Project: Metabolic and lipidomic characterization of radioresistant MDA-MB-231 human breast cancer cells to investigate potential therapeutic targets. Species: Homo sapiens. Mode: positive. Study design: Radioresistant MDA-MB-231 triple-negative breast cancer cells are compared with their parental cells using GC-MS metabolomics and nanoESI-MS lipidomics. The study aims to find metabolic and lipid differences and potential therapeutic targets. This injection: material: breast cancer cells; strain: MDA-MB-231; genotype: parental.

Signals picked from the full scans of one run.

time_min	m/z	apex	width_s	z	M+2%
1.27	777.9	1.7e4	2	-	-
1.27	821.3	2.3e4	7	-	-
1.27	748.5	2.3e4	10	-	-
1.27	640.7	2.2e4	3	-	-
1.28	609.5	3.0e4	2	-	-
1.28	733.5	2.8e4	5	-	-
1.28	808.6	2.4e4	8	-	-
1.28	579.6	2.2e4	14	-	-
1.28	797.9	1.9e4	13	-	-
1.28	824.9	1.9e4	1	-	-
1.28	1044.0	1.8e4	3	1	-
1.28	1033.5	1.8e4	4	-	-
1.28	1044.0	1.8e4	4	1	-
1.28	1169.4	1.7e4	6	-	-
1.28	815.2	2.6e4	13	-	-
1.28	894.8	2.2e4	3	-	-
1.28	776.3	2.1e4	3	-	-
1.28	944.9	1.7e4	6	-	-
1.28	609.9	3.1e4	14	-	-
1.28	896.1	3.1e4	8	-	-
1.28	577.1	2.7e4	10	-	-
1.28	607.8	2.3e4	9	-	-
1.28	747.5	2.1e4	6	-	-
1.28	831.8	2.0e4	7	-	-
1.28	614.9	1.7e4	2	-	-
1.28	832.6	2.3e4	20	-	-
1.28	1037.2	2.3e4	7	-	-
1.28	616.2	1.9e4	3	-	-
1.28	622.5	1.8e4	3	-	-
1.28	793.3	1.7e4	5	-	-
1.28	706.6	2.7e4	2	-	-
1.28	748.8	2.1e4	2	1	-
1.28	808.8	1.9e4	2	-	-
1.28	791.2	1.8e4	3	-	-
1.28	617.0	1.7e4	1	-	-
1.29	703.5	2.6e4	8	-	-
1.29	776.5	2.4e4	4	-	-
1.29	577.8	2.4e4	5	-	-
1.29	625.3	2.1e4	2	-	-
1.29	733.5	3.5e4	3	-	-
1.29	831.4	1.9e4	6	-	-
1.29	579.9	2.6e4	5	-	-
1.29	895.2	2.5e4	1	-	-
1.29	835.9	2.0e4	2	-	-
1.29	684.1	1.9e4	3	-	-
1.29	598.8	1.7e4	8	-	-
1.29	783.2	1.7e4	3	-	-
1.29	578.3	2.9e4	3	-	-
1.29	1041.4	2.2e4	15	-	-
1.29	825.7	2.1e4	11	1	-
1.29	826.0	2.0e4	8	-	-
1.29	769.5	1.8e4	5	-	-
1.29	799.8	2.8e4	2	-	-
1.29	1010.1	2.4e4	2	-	-
1.29	783.5	2.0e4	1	-	-
1.29	523.2	2.0e4	1	-	-
1.29	1033.0	1.9e4	3	-	-
1.29	1032.7	1.8e4	2	-	-
1.30	576.5	2.8e4	7	-	-
1.30	626.9	2.5e4	2	-	-
1.30	607.2	2.1e4	10	-	-
1.30	623.5	1.8e4	6	-	-
1.30	1038.8	2.8e4	1	-	-
1.30	768.4	2.4e4	3	-	-
1.30	792.4	2.1e4	9	-	-
1.30	687.3	1.8e4	5	-	-
1.30	642.1	1.8e4	13	-	-
1.30	777.6	1.7e4	2	-	-
1.30	575.6	1.7e4	3	-	-
1.30	522.4	1.9e4	4	-	-
1.30	895.5	2.4e4	5	-	-
1.30	564.2	2.3e4	5	-	-
1.30	822.6	2.0e4	7	-	-
1.30	1042.5	1.9e4	1	-	-
1.30	685.1	1.8e4	8	-	-
1.30	1168.5	1.8e4	3	-	-
1.30	944.2	1.7e4	7	-	-
1.30	1070.9	1.7e4	2	1	-
1.30	784.6	3.0e4	1	-	-
1.30	623.0	2.4e4	5	-	-
1.30	721.4	2.2e4	9	-	-
1.30	798.6	2.2e4	5	-	-
1.30	812.6	2.0e4	9	-	-
1.30	591.0	2.0e4	8	-	-
1.30	614.4	1.9e4	12	-	-
1.30	850.6	1.8e4	0	-	-
1.31	595.9	2.6e4	7	-	-
1.31	747.6	2.2e4	2	-	-
1.31	816.2	2.1e4	2	-	-
1.31	806.2	1.8e4	3	-	-
1.31	1057.8	1.7e4	5	-	-
1.31	768.6	2.2e4	2	1	-
1.31	763.4	1.9e4	4	-	-
1.31	808.2	1.8e4	5	-	-
1.31	1013.7	3.2e4	1	-	-
1.31	615.0	2.2e4	7	-	-
1.31	746.8	2.1e4	1	-	-
1.31	822.1	1.8e4	6	-	-
1.31	832.1	1.8e4	1	-	-
1.31	1043.2	1.7e4	3	1	-
1.31	782.5	2.9e4	5	1	-
1.31	585.1	2.3e4	12	-	-
1.31	799.5	2.2e4	7	-	-
1.31	640.6	1.9e4	1	-	-
1.31	793.3	1.9e4	3	-	-
1.31	638.8	1.8e4	3	-	-
1.32	834.0	3.1e4	3	1	-
1.32	896.6	2.3e4	3	-	-
1.32	719.9	2.1e4	1	-	-
1.32	833.5	2.1e4	1	-	-
1.32	576.1	2.7e4	6	-	-
1.32	1035.6	2.3e4	9	-	-
1.32	1051.8	1.7e4	1	-	-
1.32	746.6	3.0e4	6	-	-
1.32	628.0	1.8e4	6	-	-
1.32	945.2	1.8e4	1	-	-
1.32	790.5	2.4e4	8	-	-
1.32	810.7	2.3e4	6	-	-
1.32	792.4	2.2e4	9	-	-
1.32	679.6	1.9e4	2	-	-
1.32	575.6	1.8e4	3	-	-
1.32	615.4	1.8e4	3	-	-
1.32	625.8	1.8e4	5	-	-
1.32	694.2	1.7e4	1	-	-
1.32	1036.9	2.3e4	1	-	-
1.32	748.5	2.2e4	1	-	-
1.32	617.0	2.0e4	5	-	-
1.32	809.1	1.8e4	5	-	-
1.32	826.4	1.7e4	2	-	-
1.33	816.7	3.1e4	2	-	-
1.33	785.0	2.7e4	1	-	-
1.33	759.8	2.6e4	1	-	-
1.33	626.8	2.6e4	7	-	-
1.33	984.7	2.5e4	3	-	-
1.33	537.2	1.8e4	4	-	-
1.33	581.1	1.8e4	1	-	-
1.33	623.7	1.8e4	2	-	-
1.33	596.9	1.7e4	2	-	-
1.33	814.9	3.0e4	4	-	-
1.33	595.9	2.4e4	8	-	-
1.33	626.2	2.1e4	10	-	-
1.33	676.2	1.8e4	5	1	-
1.33	773.4	1.8e4	4	-	-
1.33	562.7	1.7e4	1	-	-
1.33	630.9	1.7e4	3	-	-
1.33	773.7	1.7e4	2	-	-
1.33	799.8	3.2e4	6	-	-
1.33	768.5	2.7e4	7	-	-
1.33	985.3	2.6e4	6	1	-
1.33	1034.6	1.8e4	4	-	-
1.33	832.8	2.8e4	21	-	-
1.33	593.6	2.8e4	8	-	-
1.33	582.9	2.1e4	2	-	-
1.33	1073.9	2.1e4	1	-	-
1.33	1042.1	1.9e4	6	-	-
1.33	724.3	1.7e4	2	-	-
1.33	578.5	3.2e4	7	-	-
1.33	593.1	2.9e4	6	-	-
1.33	985.8	2.1e4	2	1	-
1.33	625.4	2.1e4	4	-	-
1.33	756.5	2.0e4	3	-	-
1.33	719.4	1.9e4	7	-	-
1.33	813.4	1.8e4	7	-	-
1.33	777.0	1.7e4	4	-	-
1.33	659.0	1.7e4	3	-	-
1.33	632.9	1.7e4	4	-	-
1.34	734.5	3.4e4	11	1	-
1.34	615.0	2.3e4	2	-	-
1.34	814.5	2.3e4	6	-	-
1.34	810.3	2.2e4	7	-	-
1.34	1168.3	2.2e4	4	-	-
1.34	794.5	2.1e4	8	-	-
1.34	1169.0	2.1e4	4	-	-
1.34	704.4	2.0e4	5	1	-
1.34	828.2	2.0e4	5	1	-
1.34	686.8	2.0e4	2	-	-
1.34	836.1	1.9e4	7	-	-
1.34	795.7	1.8e4	11	-	-
1.34	655.2	1.8e4	2	-	-
1.34	595.1	3.4e4	1	1	-
1.34	734.3	2.7e4	2	-	-
1.34	822.7	2.6e4	8	-	-
1.34	798.5	2.2e4	10	-	-
1.34	592.0	2.2e4	6	-	-
1.34	639.6	2.1e4	14	-	-
1.34	806.5	2.2e4	2	-	-
1.34	1072.5	2.0e4	9	-	-
1.34	1036.3	2.0e4	3	-	-
1.34	1072.1	1.7e4	2	-	-
1.34	624.4	1.7e4	2	-	-
1.34	608.6	3.3e4	3	-	-
1.34	770.4	2.3e4	4	-	-
1.34	797.5	2.1e4	10	-	-
1.34	797.5	2.0e4	8	-	-
1.34	791.6	1.9e4	1	-	-
1.35	733.5	3.2e4	3	-	-
1.35	762.6	2.8e4	4	-	-
1.35	1014.1	2.9e4	1	-	-
1.35	1014.6	2.7e4	4	1	-
1.35	823.1	2.3e4	4	-	-
1.35	718.3	2.0e4	6	-	-
1.35	823.6	1.9e4	3	-	-
1.35	1028.9	1.9e4	1	-	-
1.35	622.5	1.8e4	7	-	-
1.35	773.1	1.8e4	6	-	-
1.35	1039.2	1.7e4	5	-	-
1.35	896.8	1.7e4	6	-	-
1.35	564.2	2.2e4	12	-	-
1.35	805.9	2.2e4	5	-	-
1.35	633.2	1.9e4	1	-	-
1.35	805.5	2.3e4	1	-	-
1.35	580.6	2.1e4	7	1	-
1.35	748.4	2.0e4	7	-	-
1.35	703.4	1.9e4	8	-	-
1.35	757.7	1.7e4	2	-	-
1.35	758.9	3.5e4	2	-	-
1.35	896.4	1.9e4	4	-	-
1.35	795.7	1.9e4	3	-	-
1.36	1014.2	2.9e4	7	-	-
1.36	777.1	2.4e4	4	-	-
1.36	532.4	2.3e4	2	-	-
1.36	719.6	2.2e4	8	-	-
1.36	1041.5	1.9e4	2	1	-
1.36	797.4	1.9e4	11	-	-
1.36	616.2	1.9e4	3	-	-
1.36	1028.1	1.9e4	3	-	-
1.36	1070.4	1.8e4	4	-	-
1.36	763.3	1.7e4	2	-	-
1.36	897.0	1.7e4	1	-	-
1.36	789.5	3.1e4	4	-	-
1.36	612.0	2.7e4	9	-	-
1.36	798.8	2.4e4	11	-	-
1.36	613.1	2.3e4	4	-	-
1.36	606.9	2.3e4	6	-	-
1.36	811.6	1.9e4	4	1	-
1.36	773.3	1.9e4	4	-	-
1.36	730.8	1.8e4	3	-	-
1.36	1168.7	1.8e4	6	-	-
1.36	613.4	1.8e4	1	-	-
1.36	612.9	2.9e4	2	-	-
1.36	821.3	2.3e4	1	-	-
1.36	626.0	2.2e4	7	-	-
1.36	825.0	2.1e4	4	-	-
1.36	812.6	1.8e4	7	-	-
1.36	830.4	2.3e4	6	-	-
1.36	585.2	2.3e4	8	-	-
1.36	596.6	2.0e4	3	-	-
1.36	684.0	1.9e4	8	-	-
1.36	825.9	1.9e4	2	-	-
1.36	744.5	1.9e4	7	-	-
1.36	624.8	2.5e4	6	-	-
1.36	895.3	2.4e4	6	-	-
1.36	592.2	2.3e4	7	-	-
1.36	836.5	2.2e4	3	-	-
1.36	1039.5	1.9e4	10	-	-
1.36	639.3	1.7e4	4	-	-
1.37	833.2	2.7e4	2	-	-
1.37	815.6	2.6e4	1	-	-
1.37	757.9	2.3e4	7	-	-
1.37	584.8	1.8e4	4	-	-
1.37	750.4	1.8e4	10	-	-
1.37	960.9	1.7e4	1	-	-
1.37	735.4	1.7e4	7	-	-
1.37	816.8	2.9e4	8	-	-
1.37	774.8	2.9e4	7	-	-
1.37	985.3	2.8e4	2	-	-
1.37	821.0	2.8e4	5	-	-
1.37	1037.6	2.0e4	2	-	-
1.37	641.0	1.9e4	3	-	-
1.37	1033.3	1.9e4	3	-	-
1.37	792.5	1.9e4	5	-	-
1.37	782.6	3.1e4	5	-	-
1.37	576.8	2.6e4	12	-	-
1.37	522.7	2.3e4	10	-	-
1.37	642.3	1.8e4	15	-	-
1.37	592.8	3.3e4	7	-	-
1.37	576.4	2.5e4	3	-	-
1.37	775.2	2.3e4	7	-	-
1.37	1035.7	2.1e4	11	-	-
1.37	704.5	2.1e4	5	-	-
1.37	522.9	2.0e4	8	-	-
1.37	680.1	2.0e4	9	-	-
1.37	1070.1	1.8e4	1	-	-
1.37	823.2	2.4e4	6	-	-
1.38	985.8	2.7e4	16	-	-
1.38	795.0	2.1e4	22	-	-
1.38	833.9	2.1e4	1	-	-
1.38	833.7	2.0e4	4	-	-
1.38	721.6	2.0e4	3	-	-
1.38	1054.1	1.8e4	1	1	-
1.38	615.0	3.0e4	3	-	-
1.38	734.7	2.8e4	2	1	-
1.38	1168.3	2.8e4	4	1	-
1.38	607.5	2.5e4	15	-	-
1.38	783.6	2.4e4	5	-	-
1.38	822.6	2.2e4	12	-	-
1.38	824.4	2.1e4	1	-	-
1.38	508.9	1.9e4	2	1	-
1.38	1128.9	1.7e4	3	-	-
1.38	504.7	1.7e4	2	-	-
1.38	615.9	2.1e4	2	-	-
1.38	831.2	1.9e4	5	-	-
1.38	563.4	2.8e4	1	-	-
1.38	562.9	2.5e4	3	-	-
1.38	896.0	2.2e4	11	-	-
1.38	826.0	1.9e4	2	1	-
1.38	776.4	1.8e4	9	-	-
1.38	734.2	2.1e4	1	-	-
1.38	1034.1	2.1e4	4	-	-
1.38	797.3	1.7e4	2	-	-
1.39	744.5	1.9e4	3	-	-
1.39	580.7	1.8e4	10	-	-
1.39	632.0	1.8e4	1	-	-
1.39	606.8	1.8e4	6	-	-
1.39	617.0	2.5e4	6	-	-
1.39	824.6	2.2e4	5	-	-
1.39	1037.3	2.2e4	4	-	-
1.39	640.2	2.1e4	14	-	-
1.39	822.2	2.1e4	3	-	-
1.39	831.6	1.8e4	4	-	-
1.39	794.6	1.8e4	9	-	-
1.39	782.2	1.7e4	1	-	-
1.39	719.1	1.7e4	2	-	-
1.39	805.0	3.1e4	4	-	-
1.39	627.0	2.8e4	6	-	-
1.39	832.2	2.7e4	8	-	-
1.39	808.2	1.8e4	4	-	-
1.39	1102.9	1.7e4	1	-	-
1.39	642.2	1.7e4	3	-	-
1.39	532.3	3.3e4	1	1	-
1.39	508.6	2.8e4	6	-	-
1.39	796.9	2.3e4	3	-	-
1.39	590.5	2.0e4	9	-	-
1.39	1034.6	1.9e4	8	-	-
1.39	597.0	1.9e4	9	-	-
1.39	596.9	1.8e4	8	-	-
1.39	1015.1	1.8e4	3	-	-
1.40	721.3	2.3e4	4	1	-
1.40	1129.9	2.0e4	2	-	-
1.40	641.0	1.9e4	5	-	-
1.40	758.2	3.1e4	5	-	-
1.40	805.3	2.7e4	3	-	-
1.40	772.7	2.3e4	10	-	-
1.40	659.0	1.7e4	2	-	-
1.40	770.5	1.7e4	5	-	-
1.40	768.5	2.3e4	4	1	-
1.40	796.3	2.1e4	11	-	-
1.40	578.7	3.4e4	9	-	-
1.40	532.2	3.2e4	7	-	-
1.40	813.3	2.1e4	6	-	-
1.40	687.2	2.0e4	6	-	-
1.40	762.4	3.4e4	5	1	-
1.40	986.4	2.2e4	6	-	-
1.40	986.9	1.8e4	4	-	-
1.40	775.5	1.8e4	2	-	-
1.41	799.1	2.3e4	10	-	-
1.41	821.4	2.2e4	3	-	-
1.41	1168.4	1.8e4	2	-	-
1.41	843.9	1.7e4	1	1	-
1.41	564.9	1.7e4	6	-	-
1.41	577.9	3.0e4	5	-	-
1.41	1036.5	2.1e4	7	-	-
1.41	1034.3	1.8e4	3	-	-
1.41	630.8	1.8e4	6	-	-
1.41	811.4	1.8e4	3	-	-
1.41	808.5	3.1e4	4	-	-
1.41	746.6	3.1e4	3	-	-
1.41	607.4	2.2e4	7	-	-
1.41	580.1	2.0e4	5	-	-
1.41	834.1	2.7e4	2	-	-
1.41	733.7	2.4e4	1	-	-
1.41	612.5	2.2e4	3	1	-
1.41	943.9	1.9e4	4	-	-
1.41	719.9	1.9e4	4	-	-
1.41	782.5	3.5e4	4	-	-
1.41	985.2	2.8e4	6	-	-
1.41	625.0	2.5e4	13	-	-
1.42	610.0	3.4e4	13	-	-
1.42	780.5	1.9e4	1	-	-
1.42	611.9	3.1e4	7	-	-
1.42	608.2	2.5e4	7	-	-
1.42	1055.5	1.9e4	3	-	-
1.42	730.4	1.7e4	5	-	-
1.42	752.5	2.1e4	1	-	-
1.42	1008.6	2.0e4	3	-	-
1.42	1043.9	1.8e4	5	-	-
1.42	642.9	1.8e4	5	-	-
1.42	945.1	1.7e4	5	1	-
1.42	817.6	2.8e4	3	-	-
1.42	799.7	2.9e4	5	-	-
1.42	590.5	1.7e4	4	-	-
1.42	843.0	1.7e4	5	-	-
1.43	718.5	3.2e4	7	-	-
1.43	593.9	3.1e4	7	-	-
1.43	622.9	2.2e4	10	-	-
1.43	813.7	2.0e4	2	-	-
1.43	676.7	1.9e4	12	-	-
1.43	1032.2	1.7e4	3	-	-
1.43	805.7	1.7e4	1	-	-
1.43	592.4	3.1e4	4	-	-
